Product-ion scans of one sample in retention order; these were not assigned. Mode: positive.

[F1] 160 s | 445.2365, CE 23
intense (> 50 %): 445.2366
faint (≤ 15 %): 359.0276 240.9328 200.2341 192.0694

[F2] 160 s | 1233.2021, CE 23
intense (> 50 %): 599.1161
moderate (15–50 %): 600.1196
faint (≤ 15 %): 1074.1146 771.5648 601.1223 598.9092 521.6891 517.5074 497.4690 478.1019 443.7211 323.0452 286.8790 211.9085 192.1012

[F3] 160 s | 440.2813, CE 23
intense (> 50 %): 311.1297
moderate (15–50 %): 440.2817
faint (≤ 15 %): 310.1331 149.0596

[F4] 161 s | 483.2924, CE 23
intense (> 50 %): 355.1368 337.1265
faint (≤ 15 %): 414.9493 393.1876 358.9273 318.7063 300.7355 296.2587 186.8103 149.0599 91.9674 84.9848 78.9017 54.0024

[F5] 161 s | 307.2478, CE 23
intense (> 50 %): 297.2985 279.1317 274.1736 227.2467 168.0575 157.1534 90.0591 87.0050 83.9221

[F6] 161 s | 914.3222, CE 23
intense (> 50 %): 599.1152 102.1277
moderate (15–50 %): 600.1191
faint (≤ 15 %): 857.4066 758.2952 661.1996 520.8158 483.7841 461.8130 273.9806 162.1260

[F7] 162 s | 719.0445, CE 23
intense (> 50 %): 599.1157
faint (≤ 15 %): 719.0463 661.0823 600.1205

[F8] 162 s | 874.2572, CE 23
intense (> 50 %): 857.2282
moderate (15–50 %): 599.1147
faint (≤ 15 %): 858.2330 824.6755 813.2036 600.1181 554.6570 552.6492 485.8406 193.0498

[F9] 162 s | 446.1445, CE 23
intense (> 50 %): 195.8061 142.8815

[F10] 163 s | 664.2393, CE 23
intense (> 50 %): 577.1359 214.0941 167.0862 138.1780 117.9184

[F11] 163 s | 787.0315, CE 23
intense (> 50 %): 770.1794 769.1755
moderate (15–50 %): 599.1152 193.0496
faint (≤ 15 %): 385.0902 288.8625 210.9064 194.0531

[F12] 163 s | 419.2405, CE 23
intense (> 50 %): 419.2400

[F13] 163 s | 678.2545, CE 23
intense (> 50 %): 571.7390 153.9922 103.0207 100.8915

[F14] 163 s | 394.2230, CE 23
intense (> 50 %): 356.4147 274.9036 245.2256 167.8876 74.9014

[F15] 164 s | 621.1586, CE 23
intense (> 50 %): 621.1596
faint (≤ 15 %): 577.1335 237.0757 193.0495 149.0233

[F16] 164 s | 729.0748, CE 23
intense (> 50 %): 599.1155
faint (≤ 15 %): 604.3577 600.1212 217.7538 85.8775

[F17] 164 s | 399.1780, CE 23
intense (> 50 %): 399.1776
faint (≤ 15 %): 385.8264 344.1358 323.3440 270.2747 127.8795 122.9263 60.8870 56.9974

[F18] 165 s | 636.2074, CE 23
intense (> 50 %): 619.1791
moderate (15–50 %): 498.2587 295.1387 268.0246 234.1289 207.8165 203.9179

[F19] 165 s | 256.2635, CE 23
intense (> 50 %): 256.2634
faint (≤ 15 %): 202.0656

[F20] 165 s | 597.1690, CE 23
intense (> 50 %): 580.1427
faint (≤ 15 %): 579.1401 512.3881 427.0682 367.4051 308.0453 255.2448 249.0027 180.1801 152.0578 106.0428 104.1339 69.9087

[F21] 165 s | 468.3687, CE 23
intense (> 50 %): 468.3682 184.0736
moderate (15–50 %): 280.2634 263.2366 245.2260 202.0889
faint (≤ 15 %): 431.9135 429.3522 379.0678 340.6681 298.2756 260.9925 254.1293 242.0024 178.1504 174.9798 123.9432 66.8839 52.0597

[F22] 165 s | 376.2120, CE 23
intense (> 50 %): 369.6953 273.7218 115.0077 50.9064

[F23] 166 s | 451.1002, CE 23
intense (> 50 %): 451.0999
faint (≤ 15 %): 351.8086 322.3896 304.9291 117.0561

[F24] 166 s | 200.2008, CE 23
intense (> 50 %): 200.2009
faint (≤ 15 %): 88.0755

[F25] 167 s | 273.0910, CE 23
intense (> 50 %): 273.0910
faint (≤ 15 %): 180.8317

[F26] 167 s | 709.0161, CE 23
intense (> 50 %): 599.1155
moderate (15–50 %): 709.0179 651.0592
faint (≤ 15 %): 630.1080 436.2460 361.3647 235.9126 142.9930 104.0081 79.0789

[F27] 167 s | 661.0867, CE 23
intense (> 50 %): 661.0860
faint (≤ 15 %): 633.0911 625.7437 589.0709 587.5536 503.9514 426.8112 291.9920 263.2464 197.7842 82.9449

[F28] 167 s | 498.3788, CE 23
intense (> 50 %): 455.9837 383.3850 216.7462 79.9728 62.0606 55.0538

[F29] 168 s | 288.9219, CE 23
intense (> 50 %): 220.9347 90.9767
moderate (15–50 %): 238.8136

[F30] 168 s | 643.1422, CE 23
intense (> 50 %): 643.1416
faint (≤ 15 %): 600.4440 583.3198 80.0472

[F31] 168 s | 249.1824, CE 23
intense (> 50 %): 249.1827
faint (≤ 15 %): 241.7475 231.9043 223.8905 96.0884 60.9476

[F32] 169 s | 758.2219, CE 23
intense (> 50 %): 503.1075 429.0886 299.0618
moderate (15–50 %): 415.0367 359.0288 355.0702 281.0505 239.0950 221.0847
faint (≤ 15 %): 758.2167 563.0746 500.2545 475.0027 409.1199 341.0179 313.1161 295.1025 255.2291 225.0435 167.0556 149.0450 80.9481

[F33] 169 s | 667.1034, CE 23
intense (> 50 %): 599.1141
moderate (15–50 %): 90.9766
faint (≤ 15 %): 592.8392 495.2793 320.2498 291.9861 88.0895

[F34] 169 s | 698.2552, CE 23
intense (> 50 %): 369.1228 295.1031 239.0950 221.0845
moderate (15–50 %): 510.4142 280.1797 213.8627 187.9051

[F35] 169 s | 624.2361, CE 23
intense (> 50 %): 295.1025 239.0952 202.0656 116.0121 68.0728
moderate (15–50 %): 427.7311 183.8580 122.1459

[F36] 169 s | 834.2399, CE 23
intense (> 50 %): 817.2101 357.0675 356.0715 355.0700
moderate (15–50 %): 599.1157 550.8651 304.8271 299.0627 234.0688 173.9433 157.8570

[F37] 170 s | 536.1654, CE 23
intense (> 50 %): 503.1067 415.0369 299.0612
moderate (15–50 %): 517.3865 473.7193 359.0274 323.0125 281.0520 243.7377 202.0656 128.1583

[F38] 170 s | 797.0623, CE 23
intense (> 50 %): 599.1159
moderate (15–50 %): 220.9347 90.9767
faint (≤ 15 %): 773.1443 677.3529 650.8343 498.9715 120.8763 111.1213

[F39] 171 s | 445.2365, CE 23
intense (> 50 %): 445.2369
faint (≤ 15 %): 374.2974 359.0281 234.8336 213.8590 111.9330 73.0467 62.0144

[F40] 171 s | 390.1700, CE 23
intense (> 50 %): 268.0969 202.0658
moderate (15–50 %): 312.1211 114.0424 105.0336 100.1249

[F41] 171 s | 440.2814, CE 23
intense (> 50 %): 311.1296
moderate (15–50 %): 440.2812
faint (≤ 15 %): 133.0852 75.9210

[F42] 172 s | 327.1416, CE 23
intense (> 50 %): 327.1415
faint (≤ 15 %): 294.8975 241.1923 231.1170 203.0856 137.0141 89.0602

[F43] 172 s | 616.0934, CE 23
intense (> 50 %): 117.0908
moderate (15–50 %): 341.3189 287.9748 175.1330 159.8313

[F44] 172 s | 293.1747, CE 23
intense (> 50 %): 293.1745
faint (≤ 15 %): 237.1100 104.9708 103.9291 96.8944

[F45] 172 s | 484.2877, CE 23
intense (> 50 %): 355.1375 337.1267
moderate (15–50 %): 426.1369 399.6541 365.0304 284.8655 219.2658 165.8710 82.9352 57.0026

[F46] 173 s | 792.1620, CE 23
intense (> 50 %): 792.1617
faint (≤ 15 %): 772.1329 600.3801 559.0673 365.1323 350.6793 202.0890 178.1570 176.1365 175.1333 142.9197 133.0854 117.0911

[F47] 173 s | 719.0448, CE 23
intense (> 50 %): 599.1155
faint (≤ 15 %): 389.4620 142.9388

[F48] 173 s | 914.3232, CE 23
intense (> 50 %): 599.1147 102.1276
moderate (15–50 %): 202.0887
faint (≤ 15 %): 724.4196 589.1967 531.5607 402.1255 387.7279 263.7762 102.1313

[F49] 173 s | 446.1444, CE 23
intense (> 50 %): 417.9271 359.8197 287.3243 137.8923 64.9550

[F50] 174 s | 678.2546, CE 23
intense (> 50 %): 444.8177 405.0154 303.2358 142.1134 116.8680 104.0182 94.0586

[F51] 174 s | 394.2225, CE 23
intense (> 50 %): 232.7752 225.9774 224.8314 204.8223 195.8122 120.0043 111.8836 50.0580

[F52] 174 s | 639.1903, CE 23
intense (> 50 %): 622.1649 202.0889
moderate (15–50 %): 318.9840 134.8882 96.1112 79.8881

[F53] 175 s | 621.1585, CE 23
intense (> 50 %): 621.1595
faint (≤ 15 %): 577.1337 300.1720 299.2566 282.3063 239.2945 237.0766 235.8562 231.1549 193.0495 189.9662 160.9138 149.0232 134.1529

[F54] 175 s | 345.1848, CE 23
intense (> 50 %): 283.1575 202.0656 193.9803 125.9629 88.8720 55.9485

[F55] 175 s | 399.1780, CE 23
intense (> 50 %): 399.1780
faint (≤ 15 %): 194.9117 162.8420 157.2050

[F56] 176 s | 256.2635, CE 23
intense (> 50 %): 256.2634

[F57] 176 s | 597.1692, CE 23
intense (> 50 %): 580.1407
moderate (15–50 %): 269.1625 255.0067 241.7762 200.9179 141.9266 111.0022

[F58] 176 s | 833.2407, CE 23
intense (> 50 %): 816.2116 356.0699 355.0701
moderate (15–50 %): 599.1180 416.0390 415.0356 299.0624 239.0950
faint (≤ 15 %): 225.0421

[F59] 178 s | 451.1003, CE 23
intense (> 50 %): 451.0997
faint (≤ 15 %): 387.8308 336.0652 259.1560 161.0675 118.0142 109.0913

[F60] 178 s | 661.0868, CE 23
intense (> 50 %): 661.0858
faint (≤ 15 %): 633.0917 327.4009 212.8170 205.8415 155.0134 133.0857 82.9448 80.9477

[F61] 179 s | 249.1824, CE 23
intense (> 50 %): 249.1828
faint (≤ 15 %): 198.0150 191.9348 109.8787 96.0510 67.8826

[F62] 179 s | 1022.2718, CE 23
intense (> 50 %): 1005.2446
faint (≤ 15 %): 1006.2476 600.1193 599.1148 429.1185 385.0915 237.0759 193.0493

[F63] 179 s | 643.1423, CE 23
intense (> 50 %): 643.1412
faint (≤ 15 %): 517.0433 463.8814 398.0797 200.9874 93.0619

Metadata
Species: Homo sapiens
Instrument: Thermo Orbitrap Exploris 240
This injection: treatment: HCMV infection (TB40/E-GFP); material: cultured fibroblast cells; time: 24 hours post infection; strain: HFF-hTERT fibroblasts; sample source: Primary human fibroblast cells (HFF)
Study: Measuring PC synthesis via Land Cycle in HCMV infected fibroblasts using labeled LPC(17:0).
